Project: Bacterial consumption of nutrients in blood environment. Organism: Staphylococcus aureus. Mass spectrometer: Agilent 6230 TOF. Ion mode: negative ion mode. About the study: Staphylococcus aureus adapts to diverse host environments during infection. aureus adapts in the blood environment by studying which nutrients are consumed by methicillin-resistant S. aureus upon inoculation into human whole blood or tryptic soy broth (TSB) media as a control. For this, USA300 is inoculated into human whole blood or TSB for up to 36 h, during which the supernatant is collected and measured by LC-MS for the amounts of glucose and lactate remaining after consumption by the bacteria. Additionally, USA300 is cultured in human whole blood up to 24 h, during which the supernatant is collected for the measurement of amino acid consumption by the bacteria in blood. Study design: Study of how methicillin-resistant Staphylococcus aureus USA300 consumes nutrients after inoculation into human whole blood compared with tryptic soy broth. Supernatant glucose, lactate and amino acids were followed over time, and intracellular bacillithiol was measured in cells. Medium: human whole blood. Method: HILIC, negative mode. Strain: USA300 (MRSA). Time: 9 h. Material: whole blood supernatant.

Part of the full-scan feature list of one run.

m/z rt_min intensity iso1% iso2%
138.886 1.29 7.0e3 - -
459.204 1.30 2.4e4 - -
421.005 1.30 2.2e4 - -
619.037 1.30 2.1e4 - -
130.992 1.30 1.3e4 - -
498.289 1.32 2.6e4 - -
433.230 1.32 2.4e4 - -
438.123 1.32 7.4e3 - -
484.279 1.34 3.0e4 - -
646.260 1.34 2.9e4 - -
130.956 1.34 2.5e4 - -
1108.044 1.34 2.3e4 - -
246.060 1.35 2.9e4 - -
306.080 1.35 2.4e4 - -
150.011 1.35 1.7e4 - -
475.209 1.35 1.3e4 - -
257.938 1.35 1.2e4 - -
327.073 1.37 2.8e4 - -
132.029 1.37 2.8e4 - -
75.008 1.37 2.8e4 - -
404.145 1.37 2.7e4 - -
410.143 1.37 2.6e4 - -
394.121 1.37 2.4e4 - -
116.034 1.37 1.8e4 - -
207.960 1.37 1.7e4 - -
209.958 1.37 1.6e4 - -
292.869 1.37 1.6e4 - -
201.966 1.37 1.5e4 - -
368.086 1.37 1.4e4 - -
531.221 1.37 1.3e4 - -
274.065 1.37 1.1e4 - -
434.143 1.37 1.0e4 - -
209.807 1.39 3.2e4 - -
112.038 1.39 2.5e4 - -
196.809 1.39 2.0e4 - -
293.057 1.39 2.0e4 - -
84.975 1.39 1.8e4 - -
182.835 1.39 1.5e4 - -
226.787 1.39 1.4e4 - -
203.797 1.39 1.3e4 - -
224.040 1.39 1.3e4 - -
72.991 1.39 9.9e3 - -
80.215 1.39 8.9e3 - -
439.142 1.39 7.6e3 - -
502.204 1.39 7.5e3 - -
164.834 1.40 2.8e4 - -
197.024 1.40 2.6e4 - -
207.810 1.40 2.5e4 - -
331.054 1.40 2.3e4 - -
211.803 1.40 2.1e4 - -
244.059 1.40 2.0e4 - -
289.014 1.40 2.0e4 - -
108.900 1.40 1.5e4 - -
110.898 1.40 1.3e4 - -
329.095 1.40 1.1e4 - -
238.071 1.40 1.1e4 - -
96.921 1.40 9.9e3 - -
138.018 1.40 6.4e3 - -
138.860 1.42 3.0e4 - -
325.076 1.42 2.6e4 - -
287.998 1.42 2.3e4 - -
1053.874 1.42 2.3e4 - -
116.958 1.42 9.1e3 - -
154.925 1.44 3.0e4 - -
361.064 1.44 1.9e4 - -
287.051 1.44 1.8e4 - -
390.873 1.44 8.5e3 - -
236.827 1.45 2.9e4 - -
378.918 1.47 9.1e3 - -
358.047 1.49 3.2e4 - -
317.033 1.49 2.4e4 - -
256.069 1.49 2.3e4 - -
281.016 1.49 2.1e4 - -
430.107 1.49 1.3e4 - -
498.140 1.49 1.2e4 - -
303.053 1.50 3.2e4 - -
255.070 1.50 3.2e4 - -
343.063 1.50 2.7e4 - -
555.237 1.50 2.5e4 43 -
552.985 1.50 2.4e4 - -
583.264 1.50 2.4e4 - -
601.054 1.50 2.2e4 - -
455.009 1.50 2.1e4 - -
286.983 1.50 2.0e4 - -
319.053 1.50 1.8e4 - -
494.114 1.50 1.5e4 - -
642.295 1.50 1.5e4 - -
387.078 1.50 1.4e4 - -
216.035 1.50 1.3e4 - -
770.921 1.50 1.3e4 - -
466.175 1.50 1.3e4 - -
481.185 1.50 1.2e4 - -
624.327 1.50 1.1e4 - -
370.077 1.50 1.1e4 - -
152.009 1.50 1.0e4 - -
405.097 1.50 1.0e4 - -
638.340 1.50 1.0e4 - -
511.245 1.52 3.1e4 - -
640.325 1.52 2.9e4 - -
322.075 1.52 2.6e4 - -
